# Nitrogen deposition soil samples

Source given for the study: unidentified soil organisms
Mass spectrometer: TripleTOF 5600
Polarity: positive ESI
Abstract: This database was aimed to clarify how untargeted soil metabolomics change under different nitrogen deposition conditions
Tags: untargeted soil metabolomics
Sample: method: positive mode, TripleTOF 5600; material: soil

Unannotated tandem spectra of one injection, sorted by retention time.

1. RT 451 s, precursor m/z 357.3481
>50%: 60.083
20-50%: 281.241
5-20%: 79.054, 80.050, 81.069, 105.074, 163.152, 296.288
<5%: 67.057

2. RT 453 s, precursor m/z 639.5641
>50%: 280.263, 298.270, 325.299, 623.388
20-50%: 175.147, 263.237, 281.244, 308.275, 308.308, 324.286, 324.295, 491.309
5-20%: 95.085, 109.106, 123.115, 145.099, 170.156, 307.275

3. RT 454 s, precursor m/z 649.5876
>50%: 324.286
20-50%: 307.263
5-20%: 289.246, 325.292
<5%: 173.132, 279.255

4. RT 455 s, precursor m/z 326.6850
>50%: 98.984, 133.101
20-50%: 69.073, 81.073, 91.057, 95.086, 98.960, 139.988, 203.178, 238.152, 248.172
5-20%: 83.089, 134.106, 137.095, 145.100, 152.065, 153.061, 175.147

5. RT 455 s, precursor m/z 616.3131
>50%: 320.255, 575.290
5-20%: 511.275, 511.290, 513.241, 513.270, 575.331
<5%: 107.086, 133.086, 318.236, 319.223, 321.257, 511.253, 557.315, 558.317, 593.316

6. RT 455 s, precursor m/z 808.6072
>50%: 308.294, 790.605
20-50%: 291.271, 324.285, 465.305, 639.411
5-20%: 147.116, 177.165, 226.216, 273.265, 307.266, 308.267, 325.291, 326.296, 419.304, 437.315, 639.442
<5%: 527.258

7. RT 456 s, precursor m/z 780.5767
>50%: 280.262, 298.272
20-50%: 245.225, 263.238
5-20%: 156.137, 172.132, 179.179, 281.245, 437.300
<5%: 81.071, 109.101, 121.100, 123.118, 139.112, 147.114, 155.141, 253.255, 762.609

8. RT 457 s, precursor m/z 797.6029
>50%: 280.264, 298.274, 500.336
20-50%: 437.305, 465.301
5-20%: 156.139, 245.228, 263.237, 281.249, 391.297, 419.297, 483.303, 780.580
<5%: 172.132, 298.244, 409.307, 483.320, 501.338

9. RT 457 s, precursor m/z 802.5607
>50%: 320.255, 505.292
5-20%: 802.564
<5%: 291.232, 319.243, 417.303, 461.296, 506.293, 767.514

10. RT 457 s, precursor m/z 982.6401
>50%: 500.339
20-50%: 437.304, 465.297
5-20%: 391.295, 419.305, 483.314, 505.299
<5%: 320.259, 393.315, 409.231, 447.293, 455.315, 500.294, 982.651

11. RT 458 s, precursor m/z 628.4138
>50%: 280.265, 298.263, 331.165
20-50%: 219.179, 256.263, 281.268, 299.276, 568.277
5-20%: 95.086, 172.140, 219.165, 330.162
<5%: 109.101

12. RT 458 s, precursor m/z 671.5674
>50%: 346.272
20-50%: 654.433
5-20%: 80.048, 156.139, 196.130, 214.146, 263.231, 298.270, 346.256
<5%: 200.165, 259.179, 281.262

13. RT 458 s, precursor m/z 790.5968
>50%: 308.294, 465.301
20-50%: 291.270, 419.296, 437.300
5-20%: 95.087, 175.160, 179.154, 273.255, 273.262, 283.227, 298.270, 320.250, 348.285, 391.298, 773.403
<5%: 111.078, 179.172

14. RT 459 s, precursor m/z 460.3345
>50%: 297.194, 381.291
20-50%: 213.101, 255.149, 339.245
5-20%: 94.067, 425.296
<5%: 69.071, 80.052, 83.087, 136.111, 185.134, 236.149, 442.343, 443.348

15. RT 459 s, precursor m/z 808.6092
>50%: 308.296, 790.603
20-50%: 291.267
5-20%: 273.253, 325.295, 465.307
<5%: 91.057, 133.062, 133.098, 161.132, 273.260, 273.269, 308.332, 324.296, 391.309, 790.631

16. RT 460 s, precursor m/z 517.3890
>50%: 439.313
20-50%: 171.114, 173.131, 379.291, 393.306, 393.323, 421.315
5-20%: 95.083, 119.084, 143.086, 239.085, 239.173, 337.264, 346.259, 411.305
<5%: 81.069, 123.112

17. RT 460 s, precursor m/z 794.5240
>50%: 794.530
20-50%: 324.293
5-20%: 465.294, 469.248, 469.329, 500.343, 741.507, 759.439, 776.574
<5%: 95.085, 167.110, 320.252, 420.282, 437.306, 759.562

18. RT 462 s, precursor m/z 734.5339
>50%: 252.231
20-50%: 217.200, 235.210, 280.276, 381.144, 437.199
5-20%: 109.100, 179.139, 203.107, 217.184, 437.289, 734.528

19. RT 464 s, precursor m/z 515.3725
>50%: 363.307, 391.300, 409.313
20-50%: 225.160, 361.289, 401.296, 419.288, 437.294, 437.317, 437.340, 455.316, 455.330, 515.377
5-20%: 121.101, 229.152, 241.196, 261.181, 409.333

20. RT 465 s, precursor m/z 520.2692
>50%: 184.073
20-50%: 104.108, 195.036, 502.333
5-20%: 86.099, 105.072, 119.087, 125.002, 249.107, 502.418, 503.264
<5%: 71.077, 93.073, 123.117, 133.071, 171.118, 175.150, 327.960

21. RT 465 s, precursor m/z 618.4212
>50%: 618.429
20-50%: 133.082, 291.221
5-20%: 73.031, 89.060, 147.122, 149.095, 201.103, 235.207, 247.202, 320.260, 505.400, 583.400
<5%: 85.103, 127.146, 601.453

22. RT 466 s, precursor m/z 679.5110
>50%: 679.504
20-50%: 227.176, 453.344, 538.433
5-20%: 267.242, 340.246, 340.264, 381.291, 382.297, 408.330, 425.349
<5%: 86.094, 199.181, 408.316

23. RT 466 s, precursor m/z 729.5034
>50%: 711.487, 711.510
20-50%: 294.323, 693.467, 693.494
5-20%: 383.166, 675.476, 675.500, 711.438
<5%: 324.289

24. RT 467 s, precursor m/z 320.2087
>50%: 121.013, 285.169
20-50%: 203.092
5-20%: 119.003, 219.088, 272.194
<5%: 91.054, 137.009, 274.203

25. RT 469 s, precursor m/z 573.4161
>50%: 435.326, 453.339
20-50%: 407.323
5-20%: 89.057, 95.084, 163.147, 173.133, 215.181, 253.198, 255.209, 255.223, 267.213, 269.194, 309.225, 389.326, 417.298, 513.346
<5%: 123.118

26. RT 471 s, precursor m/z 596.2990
>50%: 80.049, 119.085
20-50%: 105.067, 119.094
5-20%: 319.216, 517.246

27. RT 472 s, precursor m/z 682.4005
>50%: 358.368, 359.371
20-50%: 646.625
5-20%: 396.309, 414.325, 629.400
<5%: 80.050, 100.112, 126.053, 364.349, 365.355, 381.380, 381.394, 382.391, 414.309, 645.634, 664.629, 664.671

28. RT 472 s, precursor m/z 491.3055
>50%: 81.072, 91.054, 173.136, 257.144, 329.277
20-50%: 111.119, 119.084, 123.114, 147.114

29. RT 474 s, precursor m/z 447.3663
>50%: 107.049, 211.069, 429.355
5-20%: 167.038

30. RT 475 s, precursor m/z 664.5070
>50%: 664.497
20-50%: 579.346
5-20%: 86.103, 135.118

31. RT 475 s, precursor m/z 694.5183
>50%: 659.420, 677.475, 694.520
20-50%: 409.333, 659.466
5-20%: 86.099, 136.058, 165.122, 293.210
<5%: 217.158

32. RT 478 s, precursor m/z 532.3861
>50%: 261.202, 289.194, 402.276, 487.359, 515.360, 532.385
20-50%: 86.099, 114.130, 120.079, 227.174, 228.227, 233.163, 261.162, 368.303, 515.327
5-20%: 227.211, 255.196, 479.324

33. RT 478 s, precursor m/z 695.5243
>50%: 695.534
20-50%: 177.053
5-20%: 145.026, 189.165, 203.182, 231.169, 677.554
<5%: 133.105

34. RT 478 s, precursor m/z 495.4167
>50%: 198.148, 280.263
20-50%: 180.132, 216.154, 495.413
5-20%: 67.057, 69.067, 95.085, 245.224, 263.239, 460.382
<5%: 100.077, 135.113, 153.124

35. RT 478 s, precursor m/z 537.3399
>50%: 537.339
5-20%: 281.058, 282.051, 283.047, 308.295, 416.044, 502.376
<5%: 83.087, 208.039, 213.138, 280.268, 502.344

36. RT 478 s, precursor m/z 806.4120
>50%: 289.086, 321.113, 423.182, 451.161, 483.184, 585.241
20-50%: 321.134, 337.106, 423.164, 450.212, 483.156, 525.250, 687.331, 735.422
5-20%: 279.100, 307.094, 419.126, 585.271

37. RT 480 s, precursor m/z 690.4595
>50%: 259.170
20-50%: 655.412
5-20%: 260.167, 543.290, 599.332, 637.439, 690.460
<5%: 165.090, 203.107, 219.174, 221.138, 228.238, 413.263, 543.323, 637.422

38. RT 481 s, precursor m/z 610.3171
>50%: 119.085, 355.073
20-50%: 80.051, 221.086, 400.979, 531.252, 531.279
5-20%: 73.048, 133.063, 243.101, 263.128, 266.994, 281.041, 281.055, 284.333, 285.333, 397.202, 411.188

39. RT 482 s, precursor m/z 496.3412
>50%: 184.072, 496.345
5-20%: 119.088, 124.999, 281.264, 317.273, 443.339, 450.116, 461.311
<5%: 74.097, 86.094, 107.051

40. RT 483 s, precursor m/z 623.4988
>50%: 280.260, 292.230, 346.274
20-50%: 109.105, 151.117, 181.117, 196.164, 225.165, 226.146, 245.228, 292.216, 293.214, 296.254, 346.228, 605.431
5-20%: 95.085, 163.113, 173.096

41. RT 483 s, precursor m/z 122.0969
>50%: 122.094
20-50%: 77.039, 79.054, 106.064
5-20%: 53.039, 81.070, 107.071, 120.080
<5%: 41.042, 42.042, 51.024, 65.037, 66.047, 78.034, 80.048, 80.060, 92.050, 103.053

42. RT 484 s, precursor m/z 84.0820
>50%: 42.037
20-50%: 41.042
5-20%: 41.052, 43.057, 57.938
<5%: 40.019, 40.921, 53.007, 54.001, 68.052

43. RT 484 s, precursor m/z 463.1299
>50%: 207.032, 281.052
20-50%: 223.063
5-20%: 73.047, 149.046, 248.994, 265.021, 266.999, 297.086, 341.019, 355.067, 371.098
<5%: 190.999, 209.123, 225.048, 250.965, 285.011, 299.065

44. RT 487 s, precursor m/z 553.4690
>50%: 300.230
5-20%: 107.050, 133.062, 135.114, 163.077, 254.251, 276.229, 409.335
<5%: 96.090, 107.087, 121.068, 133.102, 146.071, 247.239, 254.244, 255.243, 282.266, 289.286

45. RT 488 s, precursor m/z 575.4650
>50%: 322.225
20-50%: 276.220, 321.235, 575.459
5-20%: 254.252, 304.210, 480.314, 483.276, 557.440
<5%: 151.115, 184.073, 278.246, 279.156, 291.231, 297.175, 529.455, 557.417

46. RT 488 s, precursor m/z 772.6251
>50%: 501.379
20-50%: 409.329, 427.339
5-20%: 353.313, 483.362, 501.348
<5%: 95.085, 307.294, 317.278, 326.306, 335.301, 353.296, 355.114, 392.854, 409.349, 519.310, 519.376, 737.557

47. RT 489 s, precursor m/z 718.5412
>50%: 665.592
20-50%: 384.323, 401.352, 465.298, 701.612
5-20%: 355.295, 683.607
<5%: 185.130, 187.146, 348.288, 359.275, 367.300, 385.301, 387.269, 405.271, 447.281, 665.459, 683.485

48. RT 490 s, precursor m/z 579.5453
>50%: 308.294
20-50%: 273.259, 291.267, 326.309
5-20%: 95.084, 147.116, 179.137, 184.169, 191.176, 200.166, 309.281
<5%: 69.073, 121.105, 133.104, 175.149, 183.141, 193.200, 291.292

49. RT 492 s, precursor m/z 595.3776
>50%: 199.134, 511.274, 595.373
20-50%: 283.019
5-20%: 85.063, 125.099, 163.113, 181.121, 313.280, 342.269, 397.264, 495.251, 513.295, 554.342
<5%: 121.099, 143.070, 379.231, 415.330

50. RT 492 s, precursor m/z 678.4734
>50%: 336.277, 352.317, 353.150, 353.310, 425.308, 601.419, 661.493
20-50%: 69.070, 199.126, 353.125, 353.335, 425.191, 425.329, 661.424
5-20%: 141.124

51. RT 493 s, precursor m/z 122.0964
>50%: 122.095
20-50%: 77.039, 79.054, 106.064, 107.071
5-20%: 41.044, 78.035, 80.051, 94.065, 120.079
<5%: 51.024, 53.041, 65.038, 66.050, 81.070, 91.055, 92.048, 105.068

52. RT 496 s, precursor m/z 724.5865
>50%: 724.595
20-50%: 445.265
5-20%: 245.185, 263.235, 280.260, 391.294, 409.297, 409.313, 427.312, 445.221, 445.283, 689.535, 707.497, 707.537, 708.542
<5%: 241.216, 427.352, 576.443

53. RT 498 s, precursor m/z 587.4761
>50%: 337.187
5-20%: 133.071, 170.013, 171.017, 184.025, 240.087, 336.182
<5%: 107.082, 263.239

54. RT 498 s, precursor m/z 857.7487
>50%: 299.236, 438.865, 578.497
20-50%: 439.363, 579.005, 839.589
5-20%: 299.739, 578.376, 718.121

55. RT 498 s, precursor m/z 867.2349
>50%: 337.192, 587.482, 587.974
20-50%: 280.265, 302.243, 338.175, 447.843, 448.340, 448.853
5-20%: 207.106, 263.236, 308.229, 336.177, 339.180, 339.200, 448.359, 588.459, 727.599

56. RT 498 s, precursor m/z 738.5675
>50%: 315.230
20-50%: 459.312
5-20%: 149.132, 333.242, 441.328
<5%: 69.072, 125.130, 147.118, 161.134, 163.147, 191.102, 219.209, 231.142, 245.152, 280.258, 302.242, 458.333, 459.389

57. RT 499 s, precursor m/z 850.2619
>50%: 570.507, 571.001
20-50%: 291.743, 323.192, 430.879, 431.376, 571.504
5-20%: 163.114, 267.115, 291.244, 431.872, 471.234, 571.054, 571.396, 571.482, 832.554
<5%: 415.162, 431.885

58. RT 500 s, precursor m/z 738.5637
>50%: 315.233
20-50%: 459.312
5-20%: 191.109, 333.246
<5%: 125.131, 149.134, 219.179, 219.212, 245.154, 267.118, 280.268, 323.184, 333.235, 415.179, 423.365, 441.323, 441.339, 738.554

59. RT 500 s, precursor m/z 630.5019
>50%: 302.241, 351.253
20-50%: 302.260
5-20%: 163.074, 184.031, 339.286, 595.420
<5%: 149.139, 339.300, 351.232

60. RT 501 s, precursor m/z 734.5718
>50%: 409.311
20-50%: 455.317
5-20%: 263.238, 280.263, 363.303, 734.571
<5%: 109.102, 135.118, 177.163, 189.166, 215.175, 227.177, 245.225, 384.323, 393.298, 419.304, 437.291, 680.582

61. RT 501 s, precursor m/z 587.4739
>50%: 302.242, 337.192
20-50%: 338.193
5-20%: 170.012, 198.037, 280.266, 302.263, 308.252, 336.188, 447.860, 448.353, 570.458, 587.470
<5%: 83.088, 126.094, 149.130, 156.139, 240.088

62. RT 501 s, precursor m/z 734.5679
>50%: 409.309
5-20%: 280.264, 455.284, 455.314, 734.558
<5%: 175.143, 239.182, 245.232, 263.234, 280.281, 285.182, 353.248, 363.308, 384.324, 408.300, 437.330, 437.341, 455.358

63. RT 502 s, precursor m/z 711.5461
>50%: 432.289
20-50%: 344.204, 362.217, 414.283
5-20%: 109.097, 172.075, 200.073, 217.189, 241.188, 302.252, 303.241, 320.200, 431.877, 432.368, 571.996
<5%: 145.101, 231.209, 639.491

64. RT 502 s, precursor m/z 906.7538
>50%: 348.239, 627.491
5-20%: 302.233, 348.202
<5%: 173.135, 287.196, 302.251, 349.239, 366.249, 608.421, 627.393, 627.444, 628.348, 628.513

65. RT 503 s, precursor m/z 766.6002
>50%: 280.262, 423.330, 469.327
20-50%: 263.240, 363.307, 441.325, 487.347, 577.510, 748.578
5-20%: 163.151, 177.163, 217.162, 227.188, 245.225, 299.197, 441.364, 487.305, 749.566

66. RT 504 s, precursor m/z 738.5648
>50%: 315.231, 333.245
20-50%: 459.309
5-20%: 149.133, 191.108, 233.152, 245.154, 280.267, 315.261, 441.326
<5%: 121.102, 131.081, 147.116, 219.214, 281.255, 282.265, 412.360, 423.330

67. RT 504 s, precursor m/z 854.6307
>50%: 263.243, 280.260, 435.321, 453.336
20-50%: 133.104, 315.236
5-20%: 149.138, 255.218, 313.249, 313.280, 314.290, 331.298, 389.336, 393.156, 417.322, 435.343, 453.367, 540.292

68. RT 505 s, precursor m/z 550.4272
>50%: 515.394
20-50%: 423.348
5-20%: 95.087, 121.098, 367.316, 441.353, 441.376, 497.382, 515.447, 550.426
<5%: 83.085, 109.102, 167.141, 367.339, 442.357, 497.313, 497.360, 533.262

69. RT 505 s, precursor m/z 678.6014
>50%: 363.327, 381.335
20-50%: 399.352
5-20%: 133.087, 345.318, 399.167, 399.330, 643.466
<5%: 163.144, 263.236, 327.300, 335.335, 365.348, 399.264, 399.284, 399.308, 660.541, 661.405

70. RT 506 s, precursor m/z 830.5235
>50%: 660.393, 830.519
5-20%: 250.071, 378.170, 491.251, 519.319, 529.296, 533.326, 547.312, 632.406, 795.570, 812.531
<5%: 463.270, 551.377, 551.408, 632.376, 717.460, 813.559

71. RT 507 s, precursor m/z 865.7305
>50%: 307.220, 586.478
20-50%: 306.721, 307.723, 446.849, 586.975
5-20%: 334.184, 335.189, 337.192, 446.352, 447.345, 568.404, 585.977, 586.393, 587.478, 847.612
<5%: 280.269, 812.542

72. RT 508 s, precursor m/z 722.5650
>50%: 443.347
20-50%: 425.317
5-20%: 157.109, 263.236, 280.265, 283.164, 407.292, 407.333, 425.289, 425.353, 425.372, 443.186, 443.286, 705.486
<5%: 268.260, 441.271, 442.357, 722.567

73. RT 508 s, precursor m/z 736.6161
>50%: 280.264
20-50%: 245.225, 263.236, 411.359, 439.349
5-20%: 81.071, 95.087, 109.101, 123.116, 191.179, 205.196, 221.189, 421.310, 457.297, 457.335, 489.366, 719.522, 736.609

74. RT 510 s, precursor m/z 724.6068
>50%: 427.341
20-50%: 409.331
5-20%: 263.235, 280.262, 353.306, 724.596
<5%: 95.085, 109.101, 121.099, 161.132, 245.228, 302.250, 307.295, 317.279, 335.295, 428.343, 445.354, 463.351
